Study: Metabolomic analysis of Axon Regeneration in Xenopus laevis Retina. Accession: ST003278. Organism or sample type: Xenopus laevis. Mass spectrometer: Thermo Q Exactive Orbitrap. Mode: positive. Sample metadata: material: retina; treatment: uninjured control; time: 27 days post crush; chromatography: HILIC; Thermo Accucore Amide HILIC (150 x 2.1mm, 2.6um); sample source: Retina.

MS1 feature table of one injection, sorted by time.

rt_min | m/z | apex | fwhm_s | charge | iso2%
2.02 | 481.260 | 3.7e5 | 4 | - | -
2.02 | 336.273 | 3.7e5 | 4 | - | -
2.02 | 270.278 | 3.6e5 | 4 | - | -
2.02 | 428.336 | 3.6e5 | 4 | - | -
2.02 | 495.089 | 3.6e5 | 4 | - | -
2.02 | 365.156 | 3.6e5 | 4 | - | -
2.02 | 144.982 | 3.6e5 | 7 | - | -
2.02 | 87.702 | 3.6e5 | 5 | - | -
2.02 | 449.286 | 3.5e5 | 3 | 1 | -
2.02 | 251.185 | 3.5e5 | 4 | - | -
2.02 | 127.123 | 3.5e5 | 4 | - | -
2.02 | 416.284 | 3.4e5 | 4 | - | -
2.02 | 299.305 | 3.4e5 | 4 | - | -
2.02 | 195.149 | 3.3e5 | 4 | - | -
2.02 | 270.315 | 3.3e5 | 4 | - | -
2.02 | 553.312 | 3.3e5 | 3 | - | -
2.02 | 153.138 | 3.2e5 | 4 | - | -
2.02 | 222.169 | 3.1e5 | 4 | - | -
2.02 | 350.166 | 3.0e5 | 7 | - | -
2.02 | 483.247 | 2.9e5 | 3 | - | -
2.02 | 321.130 | 2.9e5 | 4 | - | -
2.02 | 462.296 | 2.8e5 | 4 | - | -
2.02 | 474.290 | 2.8e5 | 4 | - | -
2.02 | 114.066 | 2.8e5 | 7 | - | -
2.02 | 509.286 | 2.8e5 | 5 | - | -
2.02 | 796.539 | 2.8e5 | 4 | - | -
2.02 | 581.364 | 2.7e5 | 4 | 1 | -
2.02 | 374.340 | 2.7e5 | 3 | - | -
2.02 | 557.178 | 2.7e5 | 4 | - | -
2.02 | 560.414 | 2.6e5 | 8 | - | -
2.02 | 87.704 | 2.6e5 | 6 | - | -
2.02 | 203.175 | 2.6e5 | 8 | - | -
2.02 | 669.416 | 2.6e5 | 6 | - | -
2.02 | 497.234 | 2.5e5 | 5 | - | -
2.02 | 91.054 | 2.5e5 | 4 | - | -
2.02 | 434.265 | 2.5e5 | 8 | - | -
2.02 | 129.138 | 2.5e5 | 6 | - | -
2.02 | 141.102 | 2.4e5 | 6 | - | -
2.02 | 228.232 | 2.4e5 | 3 | - | -
2.02 | 571.299 | 2.4e5 | 5 | - | -
2.02 | 625.390 | 2.4e5 | 4 | - | -
2.02 | 594.375 | 2.4e5 | 6 | - | -
2.02 | 511.084 | 2.4e5 | 5 | - | -
2.02 | 74.096 | 2.4e5 | 13 | - | -
2.02 | 744.444 | 2.2e5 | 5 | - | -
2.02 | 512.414 | 2.2e5 | 6 | - | -
2.02 | 789.332 | 2.2e5 | 5 | - | -
2.02 | 354.284 | 2.2e5 | 5 | - | -
2.02 | 280.299 | 2.1e5 | 6 | - | -
2.02 | 183.162 | 2.1e5 | 5 | - | -
2.02 | 286.309 | 2.1e5 | 9 | - | -
2.02 | 550.626 | 2.1e5 | 4 | - | -
2.02 | 786.474 | 2.0e5 | 4 | - | -
2.02 | 90.092 | 2.0e5 | 6 | - | -
2.02 | 787.477 | 2.0e5 | 4 | - | -
2.02 | 453.208 | 2.0e5 | 7 | - | -
2.02 | 87.703 | 1.8e5 | 5 | - | -
2.02 | 403.192 | 1.8e5 | 5 | - | -
2.02 | 276.268 | 1.8e5 | 7 | - | -
2.02 | 106.086 | 1.8e5 | 5 | - | -
2.02 | 389.250 | 1.7e5 | 6 | - | -
2.02 | 460.275 | 1.7e5 | 4 | - | -
2.02 | 763.377 | 1.7e5 | 7 | - | -
2.02 | 546.398 | 1.7e5 | 6 | - | -
2.02 | 277.077 | 1.6e5 | 4 | - | -
2.02 | 278.232 | 1.6e5 | 12 | - | -
2.02 | 155.154 | 1.6e5 | 4 | - | -
2.02 | 87.700 | 1.6e5 | 5 | - | -
2.02 | 615.325 | 1.6e5 | 4 | - | -
2.02 | 322.134 | 1.6e5 | 7 | - | -
2.02 | 334.286 | 1.6e5 | 6 | - | -
2.02 | 272.294 | 1.6e5 | 10 | - | -
2.02 | 439.221 | 1.5e5 | 6 | - | -
2.02 | 364.341 | 1.5e5 | 13 | - | -
2.05 | 79.990 | 3.1e5 | 5 | - | -
2.23 | 344.227 | 2.1e6 | 4 | 1 | -
2.23 | 233.200 | 1.9e6 | 3 | 1 | -
2.23 | 87.100 | 1.9e6 | 3 | - | -
2.23 | 388.253 | 1.8e6 | 4 | 1 | -
2.23 | 125.107 | 1.6e6 | 3 | 1 | -
2.23 | 532.382 | 1.6e6 | 3 | 1 | 7
2.23 | 300.201 | 1.5e6 | 3 | 1 | -
2.23 | 346.309 | 1.5e6 | 3 | 1 | -
2.23 | 576.408 | 1.5e6 | 3 | 1 | 8
2.23 | 432.279 | 1.4e6 | 3 | 1 | -
2.23 | 87.092 | 1.3e6 | 3 | - | -
2.23 | 566.343 | 1.3e6 | 3 | 1 | 26
2.23 | 620.435 | 1.3e6 | 4 | 1 | 8
2.23 | 95.061 | 1.2e6 | 3 | - | -
2.23 | 69.045 | 1.2e6 | 3 | - | -
2.23 | 228.268 | 1.1e6 | 3 | 1 | -
2.23 | 139.123 | 1.1e6 | 3 | 1 | -
2.23 | 610.370 | 1.1e6 | 3 | 1 | 30
2.23 | 488.356 | 9.9e5 | 3 | 1 | -
2.23 | 654.395 | 9.9e5 | 3 | 1 | 30
2.23 | 328.232 | 9.6e5 | 3 | 1 | -
2.23 | 522.317 | 8.6e5 | 3 | 1 | 31
2.23 | 698.422 | 8.0e5 | 3 | 1 | 27
2.23 | 476.305 | 7.8e5 | 3 | 1 | -
2.23 | 318.278 | 7.6e5 | 3 | 1 | -
